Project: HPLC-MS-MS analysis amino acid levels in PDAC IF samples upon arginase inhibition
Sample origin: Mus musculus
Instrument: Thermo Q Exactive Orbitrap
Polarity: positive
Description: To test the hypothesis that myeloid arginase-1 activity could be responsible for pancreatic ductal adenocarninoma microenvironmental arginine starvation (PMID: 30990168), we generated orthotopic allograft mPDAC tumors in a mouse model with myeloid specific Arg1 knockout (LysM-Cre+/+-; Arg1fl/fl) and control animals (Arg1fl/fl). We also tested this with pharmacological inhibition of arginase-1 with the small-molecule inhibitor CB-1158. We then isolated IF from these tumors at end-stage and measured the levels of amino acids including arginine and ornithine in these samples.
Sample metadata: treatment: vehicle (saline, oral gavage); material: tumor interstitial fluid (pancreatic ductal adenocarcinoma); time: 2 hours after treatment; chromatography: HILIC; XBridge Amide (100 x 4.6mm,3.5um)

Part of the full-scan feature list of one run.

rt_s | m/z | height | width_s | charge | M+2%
331 | 272.185 | 1.4e5 | 9 | - | -
331 | 114.893 | 9.2e4 | 14 | - | -
331 | 143.081 | 7.2e4 | 38 | - | -
331 | 262.201 | 6.1e4 | 14 | - | -
331 | 367.271 | 6.1e4 | 9 | - | -
331 | 399.247 | 3.8e4 | 12 | - | -
331 | 181.037 | 3.2e4 | 17 | - | -
331 | 317.099 | 3.2e4 | 12 | - | -
332 | 185.128 | 1.4e5 | 9 | - | -
332 | 392.278 | 1.0e5 | 10 | - | -
332 | 241.153 | 7.5e4 | 16 | - | -
332 | 459.140 | 7.4e4 | 9 | - | -
332 | 262.981 | 3.4e4 | 17 | - | -
332 | 395.017 | 3.2e4 | 10 | - | -
334 | 243.181 | 5.3e4 | 6 | - | -
334 | 268.263 | 3.4e4 | 7 | - | -
335 | 96.922 | 1.5e5 | 19 | - | -
335 | 415.114 | 1.0e5 | 10 | - | -
335 | 441.331 | 9.9e4 | 12 | - | -
335 | 192.966 | 8.7e4 | 10 | - | -
335 | 176.992 | 8.6e4 | 10 | - | -
335 | 158.190 | 5.2e4 | 10 | - | -
335 | 399.140 | 3.9e4 | 7 | - | -
337 | 226.180 | 3.3e5 | 12 | - | -
337 | 302.243 | 2.5e5 | 9 | 1 | -
337 | 381.251 | 2.3e5 | 9 | 1 | -
337 | 183.185 | 1.7e5 | 10 | - | -
337 | 240.232 | 1.4e5 | 9 | - | -
337 | 282.146 | 1.3e5 | 10 | - | -
337 | 118.066 | 1.1e5 | 20 | - | -
337 | 266.172 | 8.5e4 | 10 | - | -
337 | 336.132 | 6.6e4 | 13 | - | -
337 | 365.277 | 6.2e4 | 7 | - | -
337 | 186.995 | 5.4e4 | 20 | - | -
337 | 117.113 | 3.8e4 | 10 | - | -
337 | 153.090 | 3.8e4 | 10 | - | -
337 | 357.061 | 3.8e4 | 12 | - | -
337 | 212.971 | 3.5e4 | 10 | - | -
337 | 105.066 | 3.3e4 | 45 | - | -
337 | 408.251 | 3.3e4 | 7 | - | -
338 | 466.328 | 7.4e5 | 10 | 1 | -
338 | 357.285 | 3.2e5 | 10 | 1 | -
339 | 298.096 | 4.1e5 | 12 | 1 | -
339 | 464.336 | 3.6e5 | 12 | 1 | -
339 | 331.205 | 1.4e5 | 12 | 1 | -
339 | 111.055 | 5.3e4 | 35 | - | -
339 | 490.329 | 5.1e4 | 7 | - | -
339 | 303.239 | 4.0e4 | 10 | - | -
339 | 478.326 | 3.8e4 | 9 | - | -
341 | 368.279 | 7.5e5 | 12 | 1 | -
341 | 81.046 | 6.2e4 | 7 | - | -
341 | 100.039 | 4.3e4 | 72 | - | -
344 | 302.175 | 5.6e4 | 13 | - | -
345 | 464.313 | 6.0e5 | 10 | 1 | -
345 | 445.267 | 3.4e5 | 6 | - | -
345 | 184.073 | 2.5e5 | 16 | - | -
345 | 284.331 | 1.9e5 | 6 | - | -
345 | 400.341 | 1.2e5 | 6 | - | -
345 | 426.357 | 7.8e4 | 7 | - | -
345 | 125.000 | 6.5e4 | 20 | - | -
345 | 358.367 | 6.5e4 | 6 | - | -
345 | 452.313 | 5.5e4 | 9 | - | -
345 | 221.170 | 4.9e4 | 17 | - | -
345 | 291.647 | 4.3e4 | 15 | - | -
347 | 462.297 | 2.1e5 | 10 | 1 | -
347 | 271.274 | 9.7e4 | 9 | - | -
347 | 356.279 | 7.4e4 | 13 | - | -
347 | 280.654 | 4.3e4 | 4 | - | -
348 | 344.279 | 8.3e5 | 9 | 1 | -
348 | 444.368 | 1.4e5 | 9 | 1 | -
348 | 131.081 | 1.2e5 | 20 | - | -
348 | 366.263 | 9.1e4 | 10 | - | -
348 | 476.255 | 5.4e4 | 9 | - | -
348 | 104.107 | 4.7e4 | 23 | - | -
348 | 141.066 | 3.9e4 | 23 | - | -
348 | 468.368 | 3.3e4 | 6 | - | -
350 | 348.274 | 6.5e4 | 19 | - | -
350 | 213.115 | 6.1e4 | 13 | - | -
350 | 157.170 | 4.5e4 | 27 | - | -
350 | 336.225 | 4.3e4 | 17 | - | -
351 | 302.214 | 5.7e5 | 9 | 1 | -
351 | 124.083 | 3.0e5 | 10 | - | -
351 | 67.042 | 2.6e5 | 94 | - | -
351 | 442.353 | 2.3e5 | 9 | 1 | -
351 | 482.307 | 1.9e5 | 6 | 2 | -
351 | 279.647 | 1.8e5 | 10 | 2 | -
351 | 495.940 | 8.8e4 | 10 | - | -
351 | 124.334 | 7.4e4 | 9 | - | -
351 | 302.305 | 7.3e4 | 11 | - | -
351 | 359.315 | 4.7e4 | 88 | - | -
351 | 438.781 | 4.3e4 | 9 | - | -
351 | 416.268 | 3.8e4 | 9 | - | -
351 | 242.284 | 3.3e4 | 16 | - | -
352 | 240.232 | 1.5e5 | 10 | - | -
352 | 288.160 | 1.3e5 | 11 | 2 | -
352 | 144.175 | 1.1e5 | 10 | - | -
352 | 317.211 | 6.6e4 | 19 | - | -
352 | 60.081 | 4.8e4 | 19 | - | -
354 | 342.263 | 4.9e5 | 11 | 1 | 27
354 | 440.336 | 3.9e5 | 10 | 1 | -
354 | 339.240 | 2.7e5 | 7 | - | -
354 | 460.293 | 1.4e5 | 10 | 2 | -
354 | 286.212 | 7.4e4 | 10 | - | -
354 | 470.756 | 5.1e4 | 10 | - | -
354 | 297.165 | 4.3e4 | 7 | - | -
354 | 228.113 | 4.3e4 | 9 | - | -
354 | 324.168 | 4.2e4 | 7 | - | -
354 | 436.281 | 3.5e4 | 9 | - | -
355 | 255.219 | 3.8e5 | 11 | 2 | -
355 | 416.336 | 3.6e5 | 7 | 1 | -
355 | 250.093 | 3.5e5 | 11 | 1 | -
355 | 335.221 | 1.8e5 | 19 | - | -
355 | 323.266 | 1.1e5 | 9 | - | -
355 | 438.320 | 1.0e5 | 7 | - | -
355 | 370.258 | 9.1e4 | 17 | - | -
355 | 256.190 | 8.3e4 | 10 | - | -
355 | 326.217 | 7.3e4 | 11 | - | -
355 | 423.213 | 7.0e4 | 14 | - | -
355 | 272.196 | 6.5e4 | 7 | - | -
355 | 492.771 | 6.4e4 | 10 | - | -
355 | 245.099 | 4.9e4 | 10 | - | -
355 | 310.152 | 4.0e4 | 6 | - | -
355 | 261.073 | 3.6e4 | 14 | - | -
355 | 330.263 | 3.3e4 | 7 | - | -
357 | 84.064 | 5.7e5 | 45 | - | -
357 | 340.248 | 4.0e5 | 7 | 1 | -
357 | 388.269 | 2.4e5 | 17 | 1 | -
357 | 414.321 | 1.7e5 | 7 | - | -
357 | 314.243 | 1.2e5 | 6 | - | -
357 | 319.115 | 1.2e5 | 10 | - | -
357 | 490.291 | 1.0e5 | 7 | - | -
357 | 315.264 | 1.0e5 | 7 | - | -
357 | 477.245 | 7.6e4 | 9 | - | -
357 | 456.316 | 6.5e4 | 7 | - | -
357 | 337.237 | 5.9e4 | 7 | - | -
357 | 161.993 | 5.8e4 | 14 | - | -
357 | 347.146 | 4.0e4 | 9 | - | -
357 | 316.196 | 3.6e4 | 10 | - | -
358 | 328.248 | 4.3e5 | 9 | 1 | 45
358 | 492.248 | 1.9e5 | 7 | 1 | -
358 | 476.276 | 1.7e5 | 9 | 1 | -
358 | 434.180 | 1.7e5 | 10 | 1 | -
358 | 230.248 | 1.3e5 | 9 | - | -
358 | 440.313 | 1.3e5 | 7 | - | -
358 | 390.321 | 8.7e4 | 7 | - | -
358 | 298.185 | 8.5e4 | 14 | - | -
358 | 83.063 | 8.4e4 | 19 | - | -
358 | 452.276 | 8.1e4 | 10 | - | -
358 | 304.299 | 7.9e4 | 6 | - | -
358 | 372.274 | 7.8e4 | 9 | - | -
358 | 429.295 | 6.7e4 | 10 | - | -
358 | 130.164 | 6.7e4 | 6 | - | -
358 | 455.110 | 6.3e4 | 6 | - | -
358 | 284.331 | 5.8e4 | 9 | - | -
358 | 274.237 | 4.8e4 | 22 | - | -
358 | 368.264 | 4.4e4 | 7 | - | -
360 | 316.248 | 8.7e5 | 7 | 1 | -
360 | 277.104 | 5.7e5 | 4 | - | -
360 | 473.264 | 5.0e5 | 6 | - | -
360 | 445.266 | 5.0e5 | 6 | - | -
360 | 218.943 | 4.7e5 | 19 | - | -
360 | 409.196 | 4.2e5 | 6 | - | -
360 | 214.141 | 3.5e5 | 6 | - | -
360 | 321.130 | 3.2e5 | 4 | - | -
360 | 202.969 | 2.8e5 | 20 | - | -
360 | 234.917 | 2.4e5 | 10 | - | -
360 | 365.156 | 2.1e5 | 6 | - | -
360 | 453.167 | 2.1e5 | 6 | - | -
360 | 265.131 | 1.9e5 | 4 | - | -
360 | 261.131 | 1.8e5 | 7 | - | -
360 | 382.258 | 1.5e5 | 9 | 1 | -
360 | 182.190 | 1.5e5 | 9 | - | -
360 | 412.305 | 1.5e5 | 9 | - | -
360 | 249.157 | 1.4e5 | 10 | - | -
360 | 415.211 | 1.4e5 | 7 | 1 | -
360 | 233.078 | 1.4e5 | 7 | - | -
360 | 239.149 | 1.4e5 | 7 | - | -
360 | 409.182 | 1.4e5 | 7 | - | -
360 | 362.241 | 1.4e5 | 6 | - | -
360 | 432.238 | 1.4e5 | 7 | - | -
360 | 483.222 | 1.2e5 | 9 | - | -
360 | 200.145 | 1.2e5 | 11 | - | -
360 | 453.209 | 1.0e5 | 7 | - | -
360 | 230.115 | 8.6e4 | 6 | - | -
360 | 186.995 | 8.4e4 | 20 | - | -
360 | 139.915 | 8.1e4 | 10 | - | -
360 | 300.946 | 7.4e4 | 9 | - | -
360 | 376.932 | 6.7e4 | 27 | - | -
360 | 220.941 | 6.7e4 | 33 | - | -
360 | 130.154 | 6.5e4 | 6 | - | -
360 | 316.920 | 6.2e4 | 10 | - | -
360 | 370.270 | 6.0e4 | 9 | - | -
360 | 337.126 | 5.9e4 | 13 | - | -
360 | 388.254 | 5.4e4 | 16 | - | -
360 | 432.280 | 5.2e4 | 13 | - | -
360 | 497.235 | 5.2e4 | 6 | - | -
360 | 284.972 | 4.9e4 | 7 | - | -
360 | 236.915 | 4.8e4 | 19 | - | -
360 | 102.034 | 4.6e4 | 48 | - | -
360 | 266.151 | 4.5e4 | 16 | - | -
